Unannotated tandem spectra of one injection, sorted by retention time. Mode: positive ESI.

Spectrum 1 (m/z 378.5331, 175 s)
> 25 %: 110.0698 116.0695 120.0818 127.0856 129.1015 130.0639 136.0750 185.0941 195.1105 199.1072 215.0495 221.0995 227.1076 233.0595

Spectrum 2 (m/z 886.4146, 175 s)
> 25 %: 263.1390 324.1554 327.1653 670.3404 671.3403 886.4166
5–25 %: 116.0703 212.1029 264.1422 268.1656 314.1707 383.2311 437.2382 653.3152

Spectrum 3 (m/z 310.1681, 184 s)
> 25 %: 120.0803 130.0857 147.1132 217.1332 244.1660
5–25 %: 84.0805 104.0523 129.1018 218.1374 226.1544 227.1400 245.1293 245.1684 300.1702

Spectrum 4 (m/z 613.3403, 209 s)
> 25 %: 613.3408
5–25 %: 127.0875 155.0813 183.1487 186.1233 197.1289 211.1428 215.1390 217.1310 229.1534 230.1130 244.1293 245.1288 284.1229

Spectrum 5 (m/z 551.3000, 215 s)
> 25 %: 200.1400 229.1546 326.2069
5–25 %: 141.1010 155.0811 155.1170 183.1126 201.1244 215.1397 230.1583 247.1115 327.2087 437.7354 438.2354

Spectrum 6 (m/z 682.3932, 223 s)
> 25 %: 110.0728 116.0721 183.1494 197.1302 211.1434 213.1227 215.1416 217.1343 229.1535 230.1142 244.1295 245.1131 326.2102 568.3300

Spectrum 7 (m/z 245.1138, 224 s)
> 25 %: 113.0351 120.0803 170.0728 172.0874 174.1278 198.0652 199.0697 216.0776 243.0867
5–25 %: 118.0648 130.0658 145.0767 171.0747 173.0903

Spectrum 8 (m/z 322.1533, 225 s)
> 25 %: 227.9872 260.0111 264.0676 278.0211 290.0225 297.1409 300.0993 308.0314 318.1106
5–25 %: 110.0688 167.0101 177.1010 217.1347 245.9928

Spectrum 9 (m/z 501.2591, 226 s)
> 25 %: 155.0812 183.1493 213.0870 229.0965 230.1135 337.2234
5–25 %: 120.0803 136.0751 184.0766 217.1333 233.1288 245.1285 252.1348 261.1243

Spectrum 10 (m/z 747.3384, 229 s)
> 25 %: 244.1655 357.1108 747.3383
5–25 %: 129.1025 147.1116 226.1545 232.0648 245.1684 260.0576 329.1169 358.1132
≤ 5 %: 229.1552 244.1287

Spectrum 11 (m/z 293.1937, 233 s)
> 25 %: 194.0858 212.0953 230.1056 248.1176
5–25 %: 114.0885 120.0800 139.0412 157.0524 175.0630 193.1224 195.0865 202.1265 213.0980 231.1118

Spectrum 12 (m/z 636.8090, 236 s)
> 25 %: 229.1549 534.2189
5–25 %: 120.0805 159.0761 167.0806 185.0924 212.1032 217.1327 227.1025 230.1573 245.1271 374.1693 427.2546 535.2208

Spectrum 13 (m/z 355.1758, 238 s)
> 25 %: 103.0523 120.0811 149.1067 177.1017 200.0895 235.1057 264.0594 273.0936 282.0785 297.1423 300.1027 318.1105 320.1430 352.6552

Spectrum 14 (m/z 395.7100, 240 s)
> 25 %: 110.0697 120.0805 127.0845 136.0762 155.0803 217.1331 229.1517 233.1260 245.1263 252.1486 261.1209 302.1513
5–25 %: 148.0750 303.1517

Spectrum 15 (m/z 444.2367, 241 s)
> 25 %: 116.0701 120.0796 136.0751 155.0820 183.1480 217.1325 245.1283 261.1234
5–25 %: 204.1394 233.1256 252.1355 269.1573 337.2197 408.1917

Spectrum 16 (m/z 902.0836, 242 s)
> 25 %: 187.0710 258.1091 270.1077 288.1194 329.1458 359.1538 360.2215 400.1821 430.1906 501.2299 616.2543 687.2933 874.4261 875.4318

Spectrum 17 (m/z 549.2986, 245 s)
> 25 %: 183.1485 211.1432 229.1537
5–25 %: 86.0945 116.0693 169.1341 324.2273 342.2417 429.7011 439.2866
≤ 5 %: 212.1453 315.1635 322.1762 479.2195

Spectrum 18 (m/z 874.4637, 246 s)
> 25 %: 211.1451 229.1537 247.1532 275.1510 326.2060 402.2131 408.1854 485.2816 521.2676 549.2637 550.2650 600.3487 759.4034 874.4609

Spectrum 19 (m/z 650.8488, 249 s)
> 25 %: 155.0865 173.1284 183.1488 211.1437 217.1314 226.1184 227.1100 229.1549 230.1132 244.1304 263.1404 266.1285 363.1776 428.2144

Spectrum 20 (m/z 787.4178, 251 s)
> 25 %: 213.1232 230.1151 245.1138 296.1956
5–25 %: 102.0531 119.0831 169.1332 183.1473 195.0782 212.1000 215.1402 229.1570 331.1624 344.1812

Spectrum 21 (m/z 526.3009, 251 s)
> 25 %: 84.0787 102.0537 110.0723 120.0819 129.1034 144.0817 171.0901 172.0979 173.1278 181.0974 213.1258 229.1581 245.1129 413.2202

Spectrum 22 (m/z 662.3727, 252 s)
> 25 %: 245.1132 298.1754
5–25 %: 120.0800 197.1275 199.1067 246.1151 296.1968 342.1805 397.2442 455.2650 496.3127 497.3138 583.3211 584.3284

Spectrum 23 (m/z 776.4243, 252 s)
> 25 %: 245.1135 583.3229
5–25 %: 183.1476 195.1142 197.1290 215.1369 229.1527 230.1141 342.1827 455.2646 584.3241 626.3469 725.4162 774.3735

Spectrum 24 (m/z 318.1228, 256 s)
> 25 %: 300.1123 301.1146
5–25 %: 93.0561 105.0323 107.0680 110.0681 129.0983 135.0674 152.0756 160.0541 207.1180 285.0877 308.0303 318.1197

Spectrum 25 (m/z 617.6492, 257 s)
> 25 %: 120.0797 147.0757 155.0908 244.1284 266.1231 341.1809 395.2290 540.0036
5–25 %: 195.1113 235.1181 363.1765 455.9865 477.9877 558.0130

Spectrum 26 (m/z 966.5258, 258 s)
> 25 %: 360.1903 361.1938
5–25 %: 183.1458 229.1561 263.1369 310.1403 381.2080 409.2079 410.2068 428.2132 508.2766 509.2758 607.3432 608.3535

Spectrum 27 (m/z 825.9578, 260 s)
> 25 %: 197.1282 199.1072 227.1023 230.1142 296.1956 344.1811 583.3233 725.4189
5–25 %: 331.1606 342.1787 455.2608 472.2846 707.4094 726.4241

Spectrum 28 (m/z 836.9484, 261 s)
> 25 %: 120.0816 169.1344 199.1082 211.1418 213.0822 229.1532 230.1144 263.1373 326.2065 331.1604 344.1819 361.1916 584.3283 834.8906

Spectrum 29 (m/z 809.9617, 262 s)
> 25 %: 263.1385 360.1900
5–25 %: 195.1113 200.1392 264.1405 361.1937 459.2547 638.3486
≤ 5 %: 228.1331

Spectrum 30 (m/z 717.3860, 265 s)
> 25 %: 169.1329 245.1134 310.1385 381.2109 409.2080 508.2756 583.3223
5–25 %: 342.1797 410.2098 455.2641 480.2832 509.2779 584.3262 607.3430

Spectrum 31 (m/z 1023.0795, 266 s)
> 25 %: 360.1907 361.1948
5–25 %: 116.0743 195.1128 230.1128 245.1119 263.1395 264.1390 340.1567 453.2447 460.2595 638.3460 653.3571 654.3603

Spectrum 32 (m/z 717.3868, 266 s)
> 25 %: 169.1331 245.1133 310.1392 381.2115 409.2076 508.2753 583.3222
5–25 %: 120.0805 197.1274 292.1287 342.1818 410.2095 455.2652 584.3275

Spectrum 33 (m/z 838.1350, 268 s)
> 25 %: 245.1126 583.3221
5–25 %: 120.0818 226.1173 246.1157 340.1610 342.1798 355.1576 453.2438 455.2652 584.3265 638.3491 653.3560 827.4276

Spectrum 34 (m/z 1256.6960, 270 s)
> 25 %: 245.1131 373.1739 583.3219 653.3637 654.3681 827.4296 828.4249
5–25 %: 340.1575 355.1563 356.1674 584.3261 829.4341 926.4940 1032.6067

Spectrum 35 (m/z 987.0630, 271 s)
> 25 %: 245.1118
5–25 %: 213.1301 217.1323 246.1171 342.1794 455.2621 472.2935 583.3205 584.3193 751.4407 827.4315 828.4306 926.4781 984.4869

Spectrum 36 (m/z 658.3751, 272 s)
> 25 %: 211.1415 245.1139 342.1769 455.2686 472.2979
5–25 %: 120.0791 183.1462 196.1230 197.1239 217.1342 229.1539 296.2010 456.2673 583.3208

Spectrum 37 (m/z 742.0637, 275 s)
> 25 %: 183.1121 183.1486 200.1383
5–25 %: 86.0952 141.1015 155.1181 201.1438 229.1572 244.1316 245.1222 390.1767 430.1911 666.0309 666.3575

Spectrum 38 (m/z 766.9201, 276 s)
> 25 %: 169.1344 199.1087 227.1018 310.1365 344.1803 381.2137 409.2053 455.2637 480.2818 508.2752 509.2810 583.3198 584.3215 607.3385

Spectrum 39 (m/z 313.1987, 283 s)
> 25 %: 167.0592 185.0715 186.0736 313.1965
5–25 %: 86.0594 105.0332 110.0733 168.0623 178.0648 185.0049 188.0447 213.0652 268.1070 273.1358

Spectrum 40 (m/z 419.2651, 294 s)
> 25 %: 214.1202 228.1355
5–25 %: 116.0679 133.0650 136.0742 144.0643 158.0792 173.0789 229.1365 273.1429 277.0597 311.6923 327.1305 417.2473

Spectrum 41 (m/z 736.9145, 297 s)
> 25 %: 86.0961 129.1014 157.1370 185.1297 187.0709 233.1507 300.1543 371.1966 470.7415 576.3203 711.4290
5–25 %: 215.1359 420.7468 585.8222

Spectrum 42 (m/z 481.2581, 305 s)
> 25 %: 481.2593
5–25 %: 84.0812 141.0085 146.0547 156.0777 175.1206 207.1360 244.9419 246.0725 252.8380 254.1032 289.0720 304.9524 315.1445

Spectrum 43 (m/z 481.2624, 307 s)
> 25 %: 481.2605
5–25 %: 93.0543 99.0956 102.0559 106.9879 172.0993 229.1552 233.1904 259.1237 268.1073 285.1215 285.1617 335.0410 360.2507

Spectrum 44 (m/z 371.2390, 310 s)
> 25 %: 371.2411
5–25 %: 110.0762 120.9808 157.1025 167.0605 183.0905 246.9213 266.1283 287.0242 297.9893 312.9287 329.1922 330.1933 341.2302

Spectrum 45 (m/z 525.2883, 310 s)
> 25 %: 525.2885
5–25 %: 88.0439 107.0844 111.0745 116.0673 156.1025 178.0725 211.1094 224.0354 286.1022 305.0010 388.8596 418.6918 499.5918

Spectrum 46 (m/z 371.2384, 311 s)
> 25 %: 371.2396
5–25 %: 111.9919 123.1163 140.0477 181.0799 184.0800 211.0506 229.0624 248.1173 269.9427 300.1430 319.0523 325.1420 329.1964

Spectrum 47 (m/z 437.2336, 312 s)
> 25 %: 437.2354
5–25 %: 114.1076 129.1040 130.0645 137.1080 139.0936 191.1096 228.1301 241.0315 280.1436 298.1454 367.1117 388.1309 396.6913

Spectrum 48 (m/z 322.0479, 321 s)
> 25 %: 215.0338 227.9856 245.9940 260.0104 278.0216 290.0198 308.0321 322.0456
5–25 %: 110.0713 123.0921 215.9809 248.0091 279.0213 309.0387

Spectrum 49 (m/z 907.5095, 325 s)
> 25 %: 148.0596 185.1651 197.1293 213.1597 261.1447 268.1631 355.1955 360.2131 461.2568 576.3180 576.8156 611.8362 718.9045 719.4034

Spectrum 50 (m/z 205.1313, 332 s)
> 25 %: 105.0695
5–25 %: 59.9280 103.0548 106.0711 113.9930 114.9607 117.0700 130.0657 146.0754 147.0437 160.9932 171.0839 186.1002 188.0551

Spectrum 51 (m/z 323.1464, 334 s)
> 25 %: 183.0085 215.0336 227.9863 245.9962 248.0101 260.0117 278.0189 290.0207 308.0340 323.1476
5–25 %: 131.9826 229.9986 303.1446 317.0980

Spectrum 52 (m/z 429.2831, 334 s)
> 25 %: 429.2811
5–25 %: 120.0804 130.0865 131.0726 133.0628 167.0827 172.0956 329.1651 334.0300 387.2374
≤ 5 %: 158.0804 225.0988 264.0508 288.0556

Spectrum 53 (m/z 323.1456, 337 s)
> 25 %: 227.9836 248.0106 251.1214 260.0123 278.0215 290.0215 308.0310 323.1469
5–25 %: 186.0080 215.0362 230.0020 245.9966 252.1267 297.1304

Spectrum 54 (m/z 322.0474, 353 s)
> 25 %: 227.9848 260.0090 278.0221 290.0226 308.0322 322.0486
5–25 %: 153.9821 245.9977 248.0117 261.0102 262.0150 279.0218 291.0271 309.0353

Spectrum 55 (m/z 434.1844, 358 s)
> 25 %: 107.0840 119.0848 135.0789
5–25 %: 80.0621 91.0531 120.0868 133.0636 136.0823 144.0230 166.0433 185.0121 249.1102 303.1181 422.1074

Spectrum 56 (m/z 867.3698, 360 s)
> 25 %: 453.1674
5–25 %: 249.1061 454.1759 455.1679 498.0647 575.1714 595.1111 596.8095 600.2039 607.2125 637.0125 721.9538 745.8084 770.9998

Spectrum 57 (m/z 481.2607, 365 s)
> 25 %: 481.2604
5–25 %: 84.9603 157.0178 172.0933 184.0747 201.0907 212.0954 243.1036 291.1545 301.0563 378.7233 404.0534 406.0657 472.0966

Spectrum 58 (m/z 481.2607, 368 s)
> 25 %: 481.2620
5–25 %: 86.0983 166.0592 172.0955 228.0643 246.0072 247.1188 254.1015 293.1727 307.0355 327.2101 369.3167 397.7177 469.8150

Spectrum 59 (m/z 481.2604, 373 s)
> 25 %: 481.2614
5–25 %: 137.0032 172.0919 196.1712 253.0876 254.0931 285.0640 311.0641 319.2403 321.0684 330.0383 330.6525 337.1029 413.0327

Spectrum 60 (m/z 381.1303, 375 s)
> 25 %: 381.1295
5–25 %: 95.0573 150.9795 185.0253 238.1211 268.0422 277.1492 289.9990 310.0118 311.1347 313.1657 313.2052 321.0853 331.2180

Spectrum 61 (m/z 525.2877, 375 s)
> 25 %: 525.2868
5–25 %: 84.0448 92.0617 125.0672 165.0668 230.9249 253.1101 254.0978 277.9672 293.1731 295.1500 305.9462 331.1808 373.2195

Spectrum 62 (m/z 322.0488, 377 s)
> 25 %: 245.9975 260.0128 278.0221 290.0225 308.0319 322.0480
5–25 %: 186.0091 216.0152 227.9852 230.0013 248.0089 260.9935 291.0242 309.0351

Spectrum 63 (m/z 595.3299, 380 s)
> 25 %: 317.1430 335.1526 336.1557 353.1628
5–25 %: 337.1563 354.1684 483.2101 539.2650 595.3295
≤ 5 %: 279.0885 318.1451 321.1355 323.1563 353.9178

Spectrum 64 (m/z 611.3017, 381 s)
> 25 %: 295.0686 387.0552 388.0512 443.1140 444.1154 499.1768 500.1770 555.2461 556.2448 611.3008
5–25 %: 320.0925 335.1011 353.1354 353.1628

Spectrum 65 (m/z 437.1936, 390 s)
> 25 %: 94.9429 116.0780 123.0479 172.0990 215.1022 244.0219 258.1122 276.1432 295.2250 303.1154 373.1655 397.2180 435.2232 437.1917

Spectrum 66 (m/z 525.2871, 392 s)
> 25 %: 525.2857
5–25 %: 133.0627 158.0857 172.0982 239.0235 254.1052 275.1835 304.9697 378.2011 387.1406 398.1137 465.7989 511.1654 523.2801

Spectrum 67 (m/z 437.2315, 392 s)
> 25 %: 437.2336
5–25 %: 144.0365 169.0851 172.0935 178.9994 194.9454 213.1117 219.9483 225.1227 271.2637 311.1590 320.0009 333.1296 373.0887

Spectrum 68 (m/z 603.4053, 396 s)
> 25 %: 603.4058
5–25 %: 146.0618 160.0410 170.0687 191.0626 195.1006 202.9949 266.1089 332.1506 340.0144 396.1487 403.1146 445.0017 563.3116

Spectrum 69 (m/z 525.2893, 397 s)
> 25 %: 525.2864
5–25 %: 112.1097 185.0964 195.1035 197.1229 198.0690 215.0642 254.1076 288.0251 302.1400 352.8784 367.6754 385.0898 523.2768

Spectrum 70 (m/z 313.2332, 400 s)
> 25 %: 313.2338
5–25 %: 116.9642 148.0844 155.1107 163.1492 165.0386 173.1362 174.9042 177.0659 179.0713 199.1477 200.0997 289.0484 297.1833

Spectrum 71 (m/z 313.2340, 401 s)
> 25 %: 313.2354
5–25 %: 87.0526 109.1015 115.9624 117.9811 149.0549 154.0973 160.0940 172.9140 174.8694 185.0739 195.0732 202.8988 298.0975

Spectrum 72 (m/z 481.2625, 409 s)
> 25 %: 481.2609
5–25 %: 87.0452 148.9833 172.0943 186.1121 190.1216 249.0406 254.0975 259.1672 273.8794 278.1097 313.2750 415.1163 457.9899

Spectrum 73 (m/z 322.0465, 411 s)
> 25 %: 227.9861 245.9963 248.0118 260.0114 278.0225 290.0246 308.0335 322.0482
5–25 %: 153.9799 197.9769 230.0018 261.0125 291.0214 309.0349

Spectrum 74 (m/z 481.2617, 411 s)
> 25 %: 481.2603
5–25 %: 90.9759 112.1119 120.9883 154.0949 172.0962 185.9240 186.1093 191.8549 210.0306 216.0974 240.0877 284.1521 327.1883

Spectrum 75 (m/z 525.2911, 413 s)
> 25 %: 525.2874
5–25 %: 86.0946 156.1026 177.0237 209.0926 252.9235 254.1357 270.1429 280.1455 297.2437 311.2048 334.6590 343.2038 384.9693

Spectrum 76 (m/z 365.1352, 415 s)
> 25 %: 365.1366
5–25 %: 51.0121 95.0843 143.0173 151.0263 153.0405 155.0117 168.9637 199.0383 239.1410 243.0293 275.8072 297.1943 347.1640

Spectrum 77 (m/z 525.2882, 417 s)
> 25 %: 525.2872
5–25 %: 107.9668 149.1361 172.0976 180.1315 225.2271 232.0832 269.1490 271.1361 305.0635 353.2004 441.1944 485.2914 505.0494

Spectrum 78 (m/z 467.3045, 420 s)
> 25 %: 467.3087
5–25 %: 87.0452 96.0443 117.0739 172.1005 175.1298 187.1376 207.0396 212.0810 285.0609 309.1148 316.1687 331.2169 416.2105

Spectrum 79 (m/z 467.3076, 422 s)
> 25 %: 467.3060
5–25 %: 87.0472 123.1185 172.1003 213.0315 278.0102 281.8949 289.1329 295.0202 316.7239 378.1781 387.8060 404.0535 465.1973

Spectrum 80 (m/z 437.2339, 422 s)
> 25 %: 437.2332
5–25 %: 80.9503 145.0211 212.0840 225.1252 238.8762 295.1875 301.1743 314.1079 340.2494 353.1986 355.2562 393.1401 435.3549

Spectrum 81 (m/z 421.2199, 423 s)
> 25 %: 421.2205
5–25 %: 136.9308 172.0996 250.1034 288.1471 323.0381 407.1845
≤ 5 %: 82.9441 123.1186 158.0863 223.9732 233.1263 303.0466 355.0556

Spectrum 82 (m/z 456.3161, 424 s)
> 25 %: 80.9468 96.0483 117.0916 133.0858 150.0918 172.0991 205.0868 233.1898 275.2070 313.1916 327.3252 331.2081 389.2478 447.2904

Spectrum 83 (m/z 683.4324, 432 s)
> 25 %: 683.4308
5–25 %: 96.0443 98.0633 265.0111 322.1989 331.2278 363.1578 406.2599 410.2217 464.2079 498.4597 546.2358 585.4510 661.3046

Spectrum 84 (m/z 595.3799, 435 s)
> 25 %: 595.3802
5–25 %: 171.1099 207.0166 284.1219 301.1446 319.2241 322.8880 325.1097 333.2313 355.2014 392.0844 500.2319 535.2898 553.8018

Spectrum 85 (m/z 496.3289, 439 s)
> 25 %: 496.3277
5–25 %: 172.0969 186.1166 479.2415
≤ 5 %: 144.9949 152.9669 177.1048 228.1663 296.0489 305.1540 308.2453 337.1765 360.9792 411.2214

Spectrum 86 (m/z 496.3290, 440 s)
> 25 %: 496.3270
5–25 %: 89.0610 239.1221 266.1385 281.1505 303.1641 310.1888 323.9032 326.0747 389.2479 437.2301 459.2926 469.3325 494.3015

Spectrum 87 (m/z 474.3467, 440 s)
> 25 %: 474.3473
5–25 %: 102.0599 132.9895 163.1442 172.0925 190.1600 258.1325 273.1365 304.1538 339.6851 364.1662 415.2641 430.2738 472.2076

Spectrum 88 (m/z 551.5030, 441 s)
> 25 %: 95.0860 98.1045 104.1063 110.1018 150.9990 233.1140 241.0765 251.1198 300.2671 301.1393 339.2198 340.1724 494.4823 551.5026

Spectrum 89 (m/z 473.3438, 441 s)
> 25 %: 473.3450
5–25 %: 173.1332 393.1130
≤ 5 %: 79.0673 137.0126 149.1361 172.0993 227.1434 242.1098 258.1697 292.0402 342.9718 351.6997 363.0327

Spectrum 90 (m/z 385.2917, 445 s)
> 25 %: 385.2886
5–25 %: 84.0830 107.0870 116.9749 140.9970 148.0336 229.1052 259.1222 261.9811 286.1828 303.0323 306.8924 323.0948 341.2032

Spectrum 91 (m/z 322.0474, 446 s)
> 25 %: 245.9967 260.0097 278.0202 290.0207 308.0336 322.0476
5–25 %: 155.9957 201.0170 215.0312 227.9863 230.0013 230.9805 233.0380 248.0112

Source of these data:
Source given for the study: environmental samples
Acquired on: maXis
Preparation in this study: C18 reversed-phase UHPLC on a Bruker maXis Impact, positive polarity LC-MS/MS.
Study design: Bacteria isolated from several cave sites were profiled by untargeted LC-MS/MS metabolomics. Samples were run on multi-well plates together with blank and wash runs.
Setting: cave
Material: bacterial isolate
Dataset: Cave Bacteria Metabolic Profiling
